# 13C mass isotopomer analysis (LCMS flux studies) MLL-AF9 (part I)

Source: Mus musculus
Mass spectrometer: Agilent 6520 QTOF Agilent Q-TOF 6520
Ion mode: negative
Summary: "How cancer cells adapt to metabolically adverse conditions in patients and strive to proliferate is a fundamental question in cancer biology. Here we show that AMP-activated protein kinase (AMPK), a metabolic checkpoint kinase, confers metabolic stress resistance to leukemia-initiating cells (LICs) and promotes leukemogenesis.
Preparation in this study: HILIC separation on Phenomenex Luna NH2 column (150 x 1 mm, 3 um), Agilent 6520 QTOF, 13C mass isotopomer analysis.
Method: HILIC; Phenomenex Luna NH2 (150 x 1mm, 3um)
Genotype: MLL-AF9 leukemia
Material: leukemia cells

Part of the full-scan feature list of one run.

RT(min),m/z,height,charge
16.01,587.304,2.9e3,1
16.01,331.103,2.1e3,-
16.01,313.907,1.8e3,-
16.01,330.078,1.8e3,-
16.01,573.288,1.8e3,1
16.01,513.295,1.5e3,-
16.01,465.150,1.3e3,-
16.01,326.034,1.3e3,-
16.01,311.910,1.3e3,-
16.01,517.268,1.3e3,-
16.03,259.919,4.8e3,-
16.03,129.018,3.8e3,-
16.03,818.393,2.6e3,-
16.03,329.922,2.3e3,-
16.03,573.295,1.5e3,1
16.03,329.089,1.5e3,-
16.03,140.916,1.4e3,-
16.03,996.398,1.4e3,-
16.03,670.222,1.3e3,-
16.03,444.232,1.3e3,-
16.04,588.074,6.0e3,1
16.04,996.014,5.5e3,-
16.04,590.081,4.0e3,1
16.04,260.918,3.3e3,-
16.04,255.231,2.9e3,1
16.04,119.033,2.7e3,-
16.04,422.167,2.2e3,-
16.04,274.055,2.1e3,-
16.04,956.971,2.0e3,-
16.04,283.262,2.0e3,-
16.04,489.271,1.6e3,-
16.04,486.246,1.5e3,-
16.04,465.160,1.4e3,-
16.06,122.906,3.7e3,-
16.06,276.930,3.4e3,-
16.06,607.797,3.2e3,2
16.06,845.357,2.7e3,1
16.06,823.384,1.9e3,3
16.06,261.057,1.7e3,-
16.06,423.090,1.6e3,-
16.06,399.051,1.4e3,-
16.06,507.211,1.3e3,-
16.08,816.380,2.8e3,-
16.08,817.374,1.8e3,-
16.08,1015.440,1.7e3,1
16.08,517.258,1.7e3,-
16.08,636.247,1.6e3,-
16.08,608.553,1.5e3,-
16.08,805.332,1.4e3,-
16.08,818.057,1.3e3,-
16.08,285.098,1.3e3,-
16.08,178.841,1.3e3,-
16.09,604.068,2.9e3,1
16.09,503.262,2.0e3,-
16.09,380.905,1.6e3,-
16.09,609.080,1.4e3,-
16.11,257.923,6.0e3,-
16.11,332.915,3.5e3,-
16.11,732.340,3.4e3,1
16.11,314.905,2.5e3,-
16.11,388.131,1.9e3,-
16.11,635.241,1.5e3,-
16.11,328.055,1.3e3,-
16.13,515.279,1.7e3,-
16.13,235.180,1.5e3,-
16.14,210.931,2.3e3,-
16.14,955.413,1.8e3,-
16.16,134.864,3.5e3,-
16.16,821.375,2.8e3,1
16.16,763.290,2.0e3,-
16.16,717.315,1.9e3,-
16.16,501.260,1.8e3,-
16.16,631.293,1.7e3,1
16.16,288.066,1.5e3,-
16.16,718.302,1.3e3,-
16.18,304.060,2.4e3,-
16.18,554.125,2.1e3,1
16.18,143.047,1.3e3,-
16.18,444.139,1.3e3,-
16.19,619.255,2.9e3,-
16.19,635.259,2.3e3,-
16.19,141.017,1.4e3,-
16.19,286.911,1.3e3,-
16.19,620.266,1.2e3,-
16.21,421.101,3.6e3,-
16.21,1157.482,3.5e3,1
16.21,578.234,3.1e3,2
16.21,560.258,2.1e3,1
16.21,502.248,1.3e3,-
16.23,456.162,1.7e3,-
16.23,324.944,1.5e3,-
16.26,168.989,2.9e3,-
16.26,559.066,2.9e3,1
16.26,291.081,2.2e3,-
16.26,311.166,1.5e3,-
16.28,96.969,5.4e3,-
16.28,206.868,1.2e3,-
16.29,263.003,4.9e3,-
16.29,154.941,4.5e3,-
16.29,338.886,3.1e3,-
